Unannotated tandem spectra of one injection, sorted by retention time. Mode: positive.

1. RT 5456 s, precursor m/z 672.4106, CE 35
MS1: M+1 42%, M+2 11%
#Ion m/z,Abund
551.3912,15
653.5730,6
655.3047,100

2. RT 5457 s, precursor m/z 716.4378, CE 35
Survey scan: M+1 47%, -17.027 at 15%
#Ion m/z,Abund
373.2305,7
595.2372,15
611.2825,11
655.3615,8
699.2972,100

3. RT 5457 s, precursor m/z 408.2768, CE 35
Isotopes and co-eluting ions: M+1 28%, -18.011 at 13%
#Ion m/z,Abund
119.0420,37
166.9081,45
168.8119,44
173.1030,24
181.0698,14
201.1100,34
211.0754,28
229.1852,29
267.3136,43
275.1716,11
281.0986,23
286.2856,40
297.3082,26
300.9927,14
304.2990,67
323.1551,50
328.9612,46
337.3355,15
341.2579,40
346.3231,17
351.2984,22
359.3299,62
367.0325,37
372.0945,28
372.9945,17
389.7307,100
390.9323,63
404.9052,12

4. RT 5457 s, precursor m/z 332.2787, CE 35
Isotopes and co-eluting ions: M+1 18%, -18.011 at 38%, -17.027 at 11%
#Ion m/z,Abund
99.9266,11
138.8793,5
150.0435,22
155.1449,12
167.0840,10
169.0976,17
172.9523,13
191.2131,38
221.1665,17
226.9478,20
230.0229,5
241.1336,19
261.1908,31
265.3070,17
279.1544,62
283.0466,5
289.8952,11
291.0061,17
315.3730,100

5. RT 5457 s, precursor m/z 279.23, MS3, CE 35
#Ion m/z,Abund
81.0131,18
83.0373,5
94.9289,14
97.0953,9
106.6916,7
107.3708,5
109.0508,13
119.0176,7
120.9856,8
135.2566,11
136.9394,13
144.8849,4
148.8621,10
155.1172,6
159.0936,9
161.1716,7
165.1093,4
167.1844,9
168.8320,19
173.0781,11
176.1228,11
177.0806,18
183.1192,27
187.1030,12
203.1573,11
205.2082,8
219.2245,10
221.0799,100
237.4307,26
243.1891,55
251.3367,25
261.2856,64

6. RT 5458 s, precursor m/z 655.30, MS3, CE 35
#Ion m/z,Abund
221.3089,8
223.2507,7
239.1643,4
253.1783,10
269.1789,6
313.2295,9
315.3032,5
322.9368,5
329.1826,5
359.3103,4
373.2200,46
401.6840,5
403.3553,6
445.3818,10
447.2628,11
463.1522,5
507.1752,10
527.6978,8
549.2769,8
551.3005,100
636.7333,11

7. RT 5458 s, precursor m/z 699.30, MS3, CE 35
#Ion m/z,Abund
241.3593,6
249.1198,9
269.2759,15
313.4380,33
339.2291,7
373.1533,30
375.3138,13
403.0812,20
416.7484,10
489.4211,6
505.0160,18
563.5743,9
595.4049,100
605.9592,5
681.3475,12

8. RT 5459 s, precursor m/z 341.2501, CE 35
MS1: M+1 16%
#Ion m/z,Abund
247.2522,10
305.2757,6
323.2799,100

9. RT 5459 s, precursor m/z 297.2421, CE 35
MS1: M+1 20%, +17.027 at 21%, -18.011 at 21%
#Ion m/z,Abund
139.0301,5
237.1311,6
239.0393,16
243.0534,5
261.0616,11
279.2209,100

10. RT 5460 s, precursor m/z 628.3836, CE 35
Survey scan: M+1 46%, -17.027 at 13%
#Ion m/z,Abund
507.2425,11
508.2022,7
611.1965,74
612.1999,100

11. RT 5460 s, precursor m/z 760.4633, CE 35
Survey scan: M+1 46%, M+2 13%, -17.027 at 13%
#Ion m/z,Abund
313.0718,7
339.1870,7
373.3477,4
403.1528,5
637.9752,6
639.4166,18
655.0635,4
742.6377,7
743.2938,100

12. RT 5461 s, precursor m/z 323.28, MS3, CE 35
#Ion m/z,Abund
131.0604,6
132.9473,5
155.1225,5
157.1260,10
161.1275,6
169.0808,68
180.9682,8
183.1317,55
197.1129,46
205.1234,12
209.3108,4
219.4425,6
245.3110,23
247.2600,24
257.1803,6
269.1869,4
277.2836,9
287.2547,12
295.2156,22
305.2486,100
313.3365,4

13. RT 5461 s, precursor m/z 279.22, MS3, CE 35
#Ion m/z,Abund
95.1040,9
96.8241,7
108.9984,25
147.0557,14
149.1393,5
151.0323,7
161.3997,5
169.0972,12
177.1251,7
183.1167,21
187.2035,6
195.2640,5
203.0715,14
221.2498,47
235.1647,10
237.2497,15
243.2104,22
261.2846,100

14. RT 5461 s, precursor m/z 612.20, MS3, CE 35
#Ion m/z,Abund
192.3621,21
204.9648,5
207.6642,4
225.4501,9
227.0633,15
251.0056,5
295.3239,35
355.2618,8
359.1479,12
373.1284,12
375.5555,8
403.1754,10
417.0058,5
417.9353,4
419.3874,8
464.4111,23
507.1766,100
508.2863,68
568.5458,12
593.9056,13

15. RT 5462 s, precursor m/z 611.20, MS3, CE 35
#Ion m/z,Abund
177.2105,48
200.7439,100
227.6279,58
330.8395,92
507.4802,63
567.2571,32
609.4964,91

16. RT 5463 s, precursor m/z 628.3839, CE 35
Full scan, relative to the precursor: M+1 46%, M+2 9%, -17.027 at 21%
#Ion m/z,Abund
507.3817,14
611.2147,100

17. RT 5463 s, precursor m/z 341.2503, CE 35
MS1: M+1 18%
#Ion m/z,Abund
305.1573,4
323.3716,100

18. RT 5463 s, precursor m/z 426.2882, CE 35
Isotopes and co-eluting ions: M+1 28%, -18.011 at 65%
#Ion m/z,Abund
189.1651,19
391.2187,39
396.1082,15
406.2503,38
408.0028,100
409.0994,10
409.7151,16

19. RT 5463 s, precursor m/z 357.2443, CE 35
#Ion m/z,Abund
247.2308,9
265.3278,14
315.1778,4
323.2119,7
341.2801,100

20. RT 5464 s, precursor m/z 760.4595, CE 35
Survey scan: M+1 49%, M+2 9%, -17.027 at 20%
#Ion m/z,Abund
225.1679,4
373.3689,8
639.4656,7
743.3345,100

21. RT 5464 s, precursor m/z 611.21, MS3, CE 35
#Ion m/z,Abund
313.0808,4
373.0784,15
403.3613,14
463.3571,7
507.1870,100
567.3311,8
593.2228,7

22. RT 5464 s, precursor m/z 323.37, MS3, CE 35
#Ion m/z,Abund
133.2569,6
155.0667,16
157.3136,6
163.1939,8
165.0584,16
167.0206,5
169.0925,69
175.0339,11
182.9815,67
193.1931,6
195.0794,12
197.1368,18
217.2258,10
225.1174,10
227.0608,8
239.2874,16
241.0634,6
245.1575,22
247.3305,19
257.2835,9
265.2782,13
266.9919,9
269.3168,4
277.1871,10
278.8896,6
287.1263,5
295.2683,30
305.3076,100

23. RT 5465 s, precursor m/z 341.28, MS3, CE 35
#Ion m/z,Abund
109.0326,28
116.9670,13
119.0034,10
120.9361,17
125.0918,7
132.9802,18
134.9031,39
142.9039,12
149.3054,5
159.0205,41
163.0775,26
172.9854,35
181.1654,15
183.0893,20
187.3052,12
189.3548,7
201.2265,5
215.1675,41
225.1488,12
233.4348,59
235.3711,11
247.3600,36
251.4069,80
274.6517,7
299.2203,22
305.2378,16
323.2722,100

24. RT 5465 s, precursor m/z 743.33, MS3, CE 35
#Ion m/z,Abund
223.1409,100
249.2910,35
252.8087,11
373.4911,52
427.3026,45
444.3861,26
461.1239,12
655.5243,33
723.7501,58

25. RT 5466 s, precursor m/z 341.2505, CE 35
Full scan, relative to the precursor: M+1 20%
#Ion m/z,Abund
305.3095,5
323.2776,100

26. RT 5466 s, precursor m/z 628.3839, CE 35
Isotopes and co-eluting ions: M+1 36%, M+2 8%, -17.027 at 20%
#Ion m/z,Abund
507.3315,21
611.2151,100

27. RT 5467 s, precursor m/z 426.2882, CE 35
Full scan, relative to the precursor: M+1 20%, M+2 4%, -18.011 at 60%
#Ion m/z,Abund
177.1552,23
328.2634,21
341.9495,30
376.9793,25
380.4629,46
384.9615,86
408.0224,100
408.7669,25

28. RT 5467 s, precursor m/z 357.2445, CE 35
#Ion m/z,Abund
247.2130,7
265.2504,13
341.2973,100

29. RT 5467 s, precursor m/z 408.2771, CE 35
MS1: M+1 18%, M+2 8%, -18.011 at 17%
#Ion m/z,Abund
155.1044,22
156.9878,19
165.1095,7
172.9897,32
182.9091,10
215.0661,6
247.0227,9
265.1833,62
281.0001,19
285.1227,24
308.0656,31
318.6850,12
331.2931,20
340.7817,6
348.4089,42
355.3877,28
358.7138,13
359.3445,71
365.2926,6
366.8745,7
372.1259,13
373.1597,20
380.1312,12
390.2666,100
391.2034,52

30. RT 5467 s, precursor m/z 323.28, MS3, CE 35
#Ion m/z,Abund
141.0569,8
148.9149,5
156.9766,8
169.1005,52
183.1342,60
196.9673,17
211.3004,8
245.2563,12
247.3107,27
265.1136,6
277.1843,4
287.0785,7
295.1927,13
305.3808,100

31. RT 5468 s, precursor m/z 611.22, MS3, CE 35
#Ion m/z,Abund
251.1859,5
265.2685,5
311.0583,4
313.3066,6
323.1776,4
373.1973,6
384.8047,5
401.1028,9
417.2831,17
418.9232,4
463.4232,10
507.2201,100

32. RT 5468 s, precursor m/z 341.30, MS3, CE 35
#Ion m/z,Abund
129.2950,5
135.0422,25
148.8903,10
173.3308,4
175.2249,6
177.0697,25
186.9961,18
233.2938,35
247.5461,11
251.2904,100
298.6267,25
305.9823,8
323.4515,31

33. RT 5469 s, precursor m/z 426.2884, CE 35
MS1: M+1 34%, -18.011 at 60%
#Ion m/z,Abund
179.2098,4
234.2017,6
281.1760,5
289.2408,6
302.9792,4
316.7932,10
332.1405,10
335.1456,5
341.2521,6
348.2928,5
353.2939,5
355.1992,12
357.4310,8
373.0196,7
380.1875,5
382.4534,5
383.3249,5
385.2679,4
389.3061,7
390.7823,17
408.0335,100
408.7469,17
409.4012,17
417.4563,6

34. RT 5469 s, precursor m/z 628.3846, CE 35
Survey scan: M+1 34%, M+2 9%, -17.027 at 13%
#Ion m/z,Abund
507.4116,10
611.2817,100

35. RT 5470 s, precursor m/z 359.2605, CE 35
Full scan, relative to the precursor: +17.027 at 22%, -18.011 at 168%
#Ion m/z,Abund
247.1994,7
251.2034,26
265.3202,15
341.3020,100

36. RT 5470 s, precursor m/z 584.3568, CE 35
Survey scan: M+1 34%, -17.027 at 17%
#Ion m/z,Abund
176.9683,7
333.2608,13
373.2068,7
463.4774,5
498.7307,12
565.2372,10
567.3345,100

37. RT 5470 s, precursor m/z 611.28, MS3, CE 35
#Ion m/z,Abund
176.9942,7
225.0963,5
271.1322,5
313.0373,11
339.2636,8
373.3156,13
401.3248,6
417.2955,10
439.8589,5
462.9358,8
493.3732,9
507.1786,100
523.1808,9

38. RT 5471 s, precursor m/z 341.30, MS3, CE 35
#Ion m/z,Abund
95.6996,42
120.8998,27
131.1521,36
159.0514,11
163.3980,27
173.2218,41
187.3538,67
226.7071,32
251.3951,27
295.3424,11
323.4435,100

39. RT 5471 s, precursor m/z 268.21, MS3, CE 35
#Ion m/z,Abund
212.0424,100
252.2079,8

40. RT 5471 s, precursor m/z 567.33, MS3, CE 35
#Ion m/z,Abund
358.9090,7
373.1837,9
463.1321,100

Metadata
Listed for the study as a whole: food metagenome, blank sample
Instrument: LTQ-FT (Thermo Fisher Scientific)
This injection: organism: food metagenome; food: Lactic acid bacteria beverages
Dataset: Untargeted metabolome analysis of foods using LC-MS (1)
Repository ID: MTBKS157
